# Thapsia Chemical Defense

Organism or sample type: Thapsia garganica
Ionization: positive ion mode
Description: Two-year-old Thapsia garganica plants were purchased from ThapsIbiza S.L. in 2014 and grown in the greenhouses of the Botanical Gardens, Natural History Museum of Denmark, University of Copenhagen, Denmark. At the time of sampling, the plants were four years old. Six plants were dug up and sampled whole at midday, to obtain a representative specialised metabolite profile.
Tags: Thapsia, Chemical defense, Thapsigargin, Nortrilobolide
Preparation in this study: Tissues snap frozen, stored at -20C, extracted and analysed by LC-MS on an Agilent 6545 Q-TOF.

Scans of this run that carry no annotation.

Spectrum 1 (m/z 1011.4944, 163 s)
**Big peaks, > 30 %** 327.157	517.241
**Mid-size peaks, 10–30 %** 111.042	179.083	249.089	355.151	415.173
**Small peaks, ≤ 10 %** 267.099	267.135	518.244

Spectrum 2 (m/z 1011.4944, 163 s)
**Big peaks, > 30 %** 83.010	111.041	179.083	249.089	327.157
**Mid-size peaks, 10–30 %** 157.101	267.099	267.135	355.151
**Small peaks, ≤ 10 %** 111.005	239.104

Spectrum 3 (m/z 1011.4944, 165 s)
**Big peaks, > 30 %** 83.010	111.041	179.083	249.089	327.157
**Mid-size peaks, 10–30 %** 157.101	267.099	267.135	355.152
**Small peaks, ≤ 10 %** 111.005	239.104

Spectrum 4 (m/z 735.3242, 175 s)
**Big peaks, > 30 %** 584.258	671.270	735.323
**Mid-size peaks, 10–30 %** 639.243	703.294
**Small peaks, ≤ 10 %** 157.102	552.236	582.245	583.251	672.273	704.312	710.755	717.273	717.400

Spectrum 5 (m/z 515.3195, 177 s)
**Big peaks, > 30 %** 55.053	69.033	83.049	515.317
**Mid-size peaks, 10–30 %** 84.053	99.046	138.062	179.066	209.082	210.082
**Small peaks, ≤ 10 %** 109.028	174.129	203.078	262.988

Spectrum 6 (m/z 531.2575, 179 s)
**Big peaks, > 30 %** 125.057	157.101	179.083	249.088
**Mid-size peaks, 10–30 %** 83.010	341.172
**Small peaks, ≤ 10 %** 111.004	239.104	267.099	281.151	369.166

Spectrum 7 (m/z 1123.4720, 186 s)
**Big peaks, > 30 %** 517.204
**Mid-size peaks, 10–30 %** 629.256	1123.470

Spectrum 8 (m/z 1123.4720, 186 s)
**Big peaks, > 30 %** 181.084	417.152	517.204	629.256
**Mid-size peaks, 10–30 %** 83.049	291.122
**Small peaks, ≤ 10 %** 227.089	469.182	569.235

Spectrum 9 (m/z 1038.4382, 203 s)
**Big peaks, > 30 %** 83.049	193.083	195.099	291.122	431.168	530.208	531.220
**Mid-size peaks, 10–30 %** 194.086	196.102	292.126	429.152	432.171	529.205	532.222

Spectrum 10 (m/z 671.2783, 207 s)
**Big peaks, > 30 %** 569.238	593.277
**Mid-size peaks, 10–30 %** 477.192	482.229	519.200	537.212	547.197	547.231	579.222	597.232	621.270	653.299
**Small peaks, ≤ 10 %** 305.169	639.284

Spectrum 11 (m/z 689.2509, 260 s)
**Big peaks, > 30 %** 543.188	615.209	630.232
**Mid-size peaks, 10–30 %** 516.201	528.166	539.191	544.192	571.219	587.213	629.224	657.218
**Small peaks, ≤ 10 %** 583.185	602.236	689.245

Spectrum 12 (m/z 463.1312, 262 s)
**Big peaks, > 30 %** 149.044	223.063	281.051	297.082	355.070	371.101
**Mid-size peaks, 10–30 %** 429.089
**Small peaks, ≤ 10 %** 73.047	167.053	207.031	223.120	341.017	445.118

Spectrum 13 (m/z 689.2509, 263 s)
**Big peaks, > 30 %** 689.245
**Mid-size peaks, 10–30 %** 630.231
**Small peaks, ≤ 10 %** 543.186	571.218	615.207	631.231	657.226	658.229

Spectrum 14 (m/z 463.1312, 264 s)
**Big peaks, > 30 %** 223.064	281.051	297.083	355.070	371.101
**Mid-size peaks, 10–30 %** 149.045
**Small peaks, ≤ 10 %** 167.055	207.032	341.018	429.088

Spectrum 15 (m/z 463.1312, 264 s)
**Big peaks, > 30 %** 223.064	281.051
**Mid-size peaks, 10–30 %** 73.047	149.045	207.032	266.999	355.070
**Small peaks, ≤ 10 %** 282.052	297.082	341.017

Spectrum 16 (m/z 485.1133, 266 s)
**Big peaks, > 30 %** 97.100	186.223	225.068	270.020	277.807	485.121
**Mid-size peaks, 10–30 %** 73.046	169.963	207.033	224.060	266.318	277.823
**Small peaks, ≤ 10 %** 57.083	270.103

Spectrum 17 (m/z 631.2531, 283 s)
**Big peaks, > 30 %** 73.046	281.051	537.225
**Mid-size peaks, 10–30 %** 147.066	207.032	208.032	223.061	224.063	266.998	267.997	282.053	356.071	581.215
**Small peaks, ≤ 10 %** 511.247

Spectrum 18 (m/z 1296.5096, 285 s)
**Big peaks, > 30 %** 659.249	660.252	1296.511
**Small peaks, ≤ 10 %** 661.251

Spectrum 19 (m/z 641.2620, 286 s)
**Big peaks, > 30 %** 494.230	495.238	581.238
**Mid-size peaks, 10–30 %** 433.205	435.218	449.232	477.192	477.226	478.233	496.239	509.252	523.233	537.252
**Small peaks, ≤ 10 %** 505.222

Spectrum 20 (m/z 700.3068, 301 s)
**Big peaks, > 30 %** 516.212	517.220	548.238	576.234	608.258	636.255
**Mid-size peaks, 10–30 %** 532.244	534.222	544.208	577.239	580.262	609.269	618.243	637.261

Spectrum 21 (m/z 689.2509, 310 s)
**Big peaks, > 30 %** 598.218	601.242	602.248
**Mid-size peaks, 10–30 %** 353.229	579.258	587.227	614.214	629.238	657.231	689.258
**Small peaks, ≤ 10 %** 515.204	543.232	569.218	603.255

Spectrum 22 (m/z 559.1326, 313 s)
**Big peaks, > 30 %** 73.046	559.128
**Mid-size peaks, 10–30 %** 67.015	69.069	83.048	284.050
**Small peaks, ≤ 10 %** 212.040	225.058	283.054	285.040	469.349	500.198	555.653	556.599

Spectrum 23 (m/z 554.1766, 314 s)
**Big peaks, > 30 %** 223.064	355.071	371.101
**Mid-size peaks, 10–30 %** 266.999	281.051
**Small peaks, ≤ 10 %** 73.046	207.032	297.082	356.071

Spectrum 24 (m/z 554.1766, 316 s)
**Big peaks, > 30 %** 223.064	355.070	371.102
**Mid-size peaks, 10–30 %** 267.000	281.052
**Small peaks, ≤ 10 %** 73.047	207.032	297.083	356.071

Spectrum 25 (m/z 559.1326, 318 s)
**Big peaks, > 30 %** 73.046	74.050	210.032	270.015	377.165	559.132
**Mid-size peaks, 10–30 %** 497.197

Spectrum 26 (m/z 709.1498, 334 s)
**Big peaks, > 30 %** 709.146
**Small peaks, ≤ 10 %** 375.094	428.470

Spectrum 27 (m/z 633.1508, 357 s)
**Big peaks, > 30 %** 633.151
**Mid-size peaks, 10–30 %** 95.084	97.008
**Small peaks, ≤ 10 %** 74.049	95.117	95.133	97.039	97.060	186.219	268.994	282.048	286.049	394.947

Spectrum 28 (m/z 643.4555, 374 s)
**Big peaks, > 30 %** 643.456
**Mid-size peaks, 10–30 %** 333.204	389.231
**Small peaks, ≤ 10 %** 97.100	123.044	133.101	311.258	331.188	366.190	387.209	531.364	545.383	561.377	602.252

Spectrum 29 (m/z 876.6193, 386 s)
**Big peaks, > 30 %** 60.044
**Mid-size peaks, 10–30 %** 102.091	148.065
**Small peaks, ≤ 10 %** 60.067	60.081	67.053

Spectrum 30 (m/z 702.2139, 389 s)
**Big peaks, > 30 %** 223.063	371.102	429.090	445.121	702.215
**Mid-size peaks, 10–30 %** 281.052	297.079	355.070	430.087	519.135
**Small peaks, ≤ 10 %** 372.092	590.520	651.147	684.273

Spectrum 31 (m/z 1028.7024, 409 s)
**Big peaks, > 30 %** 109.101	145.063	307.222	307.243	501.358	541.392	567.444	583.429	898.599	1028.705
**Mid-size peaks, 10–30 %** 102.090	227.181	247.172	441.264

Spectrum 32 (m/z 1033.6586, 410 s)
**Big peaks, > 30 %** 475.260	865.543	896.522	905.581	907.555	947.586	987.620	1015.643	1033.651
**Mid-size peaks, 10–30 %** 688.390	701.390	771.467	851.524	963.617

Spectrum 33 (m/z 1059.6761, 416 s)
**Big peaks, > 30 %** 1059.679
**Mid-size peaks, 10–30 %** 224.962	461.331
**Small peaks, ≤ 10 %** 224.983	256.986	461.477	586.445	586.778	803.755

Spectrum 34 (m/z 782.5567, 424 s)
**Big peaks, > 30 %** 60.045	102.091	782.554
**Small peaks, ≤ 10 %** 779.368

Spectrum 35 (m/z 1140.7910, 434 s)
**Big peaks, > 30 %** 60.044	102.091	1140.789
**Small peaks, ≤ 10 %** 1096.283

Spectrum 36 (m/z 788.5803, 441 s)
**Big peaks, > 30 %** 60.044
**Mid-size peaks, 10–30 %** 102.089	103.090
**Small peaks, ≤ 10 %** 43.017

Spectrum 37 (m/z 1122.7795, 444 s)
**Big peaks, > 30 %** 102.090	1122.780
**Mid-size peaks, 10–30 %** 60.044	101.069
**Small peaks, ≤ 10 %** 88.073	174.124	835.023	975.476	1118.500	1119.997	1120.329

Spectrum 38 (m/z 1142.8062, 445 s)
**Big peaks, > 30 %** 102.091	1142.802
**Mid-size peaks, 10–30 %** 60.044
**Small peaks, ≤ 10 %** 60.060	369.985	611.377	765.008

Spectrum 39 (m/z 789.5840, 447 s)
**Big peaks, > 30 %** 60.044	102.091
**Mid-size peaks, 10–30 %** 103.092
**Small peaks, ≤ 10 %** 102.126	576.498	689.265	690.203	789.583

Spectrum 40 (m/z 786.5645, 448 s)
**Big peaks, > 30 %** 60.044	101.073	102.091	710.486
**Mid-size peaks, 10–30 %** 554.361

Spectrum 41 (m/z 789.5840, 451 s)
**Big peaks, > 30 %** 60.044	102.091	103.094
**Mid-size peaks, 10–30 %** 789.583

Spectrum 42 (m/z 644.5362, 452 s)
**Big peaks, > 30 %** 60.044	102.091
**Mid-size peaks, 10–30 %** 133.083
**Small peaks, ≤ 10 %** 158.060

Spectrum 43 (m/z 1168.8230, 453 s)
**Big peaks, > 30 %** 102.092	1168.822
**Mid-size peaks, 10–30 %** 60.043
**Small peaks, ≤ 10 %** 546.076	647.163	1133.937

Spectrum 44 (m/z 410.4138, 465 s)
**Big peaks, > 30 %** 186.221	187.225
**Mid-size peaks, 10–30 %** 68.057
**Small peaks, ≤ 10 %** 186.804	293.774	372.435

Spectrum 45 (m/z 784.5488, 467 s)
**Big peaks, > 30 %** 60.044
**Mid-size peaks, 10–30 %** 91.888	310.953	422.470	710.679

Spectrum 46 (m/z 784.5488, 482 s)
**Big peaks, > 30 %** 60.043
**Mid-size peaks, 10–30 %** 60.065	109.926	266.044
**Small peaks, ≤ 10 %** 220.220	691.918	742.638

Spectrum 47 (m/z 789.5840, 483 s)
**Big peaks, > 30 %** 60.044	102.091
**Mid-size peaks, 10–30 %** 789.586
**Small peaks, ≤ 10 %** 61.046	103.094

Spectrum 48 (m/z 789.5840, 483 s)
**Big peaks, > 30 %** 60.044
**Mid-size peaks, 10–30 %** 43.016	87.053
**Small peaks, ≤ 10 %** 575.512

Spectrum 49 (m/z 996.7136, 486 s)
**Big peaks, > 30 %** 996.714
**Mid-size peaks, 10–30 %** 67.053	119.083	145.102
**Small peaks, ≤ 10 %** 187.225	245.191	305.210	335.255	395.244	396.241	585.443	627.458	961.670	991.166

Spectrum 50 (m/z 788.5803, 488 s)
**Big peaks, > 30 %** 60.045	102.091
**Mid-size peaks, 10–30 %** 788.584
**Small peaks, ≤ 10 %** 101.072

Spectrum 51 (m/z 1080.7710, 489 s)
**Big peaks, > 30 %** 60.045	102.091	1080.771

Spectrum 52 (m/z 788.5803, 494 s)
**Big peaks, > 30 %** 60.044	102.091
**Mid-size peaks, 10–30 %** 788.580
**Small peaks, ≤ 10 %** 102.131

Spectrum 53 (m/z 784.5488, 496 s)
**Big peaks, > 30 %** 60.043	101.075	102.089	181.122	398.364
**Mid-size peaks, 10–30 %** 103.952	599.498	738.847
**Small peaks, ≤ 10 %** 291.741	398.401

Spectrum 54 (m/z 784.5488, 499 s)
**Big peaks, > 30 %** 102.091
**Mid-size peaks, 10–30 %** 60.043	102.071
**Small peaks, ≤ 10 %** 629.554

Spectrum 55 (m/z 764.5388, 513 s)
**Big peaks, > 30 %** 102.091	764.539
**Mid-size peaks, 10–30 %** 60.044
**Small peaks, ≤ 10 %** 101.071

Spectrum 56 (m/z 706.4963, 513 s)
**Big peaks, > 30 %** 607.392	663.455
**Mid-size peaks, 10–30 %** 44.049	664.461
**Small peaks, ≤ 10 %** 551.333	551.511

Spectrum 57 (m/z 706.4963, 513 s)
**Big peaks, > 30 %** 495.267	551.332
**Mid-size peaks, 10–30 %** 363.166	439.211	496.272	607.397
**Small peaks, ≤ 10 %** 88.073	383.141	390.851	493.086	495.350	551.539	663.445

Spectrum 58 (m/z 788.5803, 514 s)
**Big peaks, > 30 %** 102.091
**Mid-size peaks, 10–30 %** 60.044	788.578

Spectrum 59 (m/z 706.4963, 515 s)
**Big peaks, > 30 %** 439.204	495.267	551.330
**Mid-size peaks, 10–30 %** 60.045
**Small peaks, ≤ 10 %** 383.150	383.354	496.001	496.273	607.390

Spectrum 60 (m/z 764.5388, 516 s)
**Big peaks, > 30 %** 102.091	764.539
**Mid-size peaks, 10–30 %** 60.044
**Small peaks, ≤ 10 %** 101.071
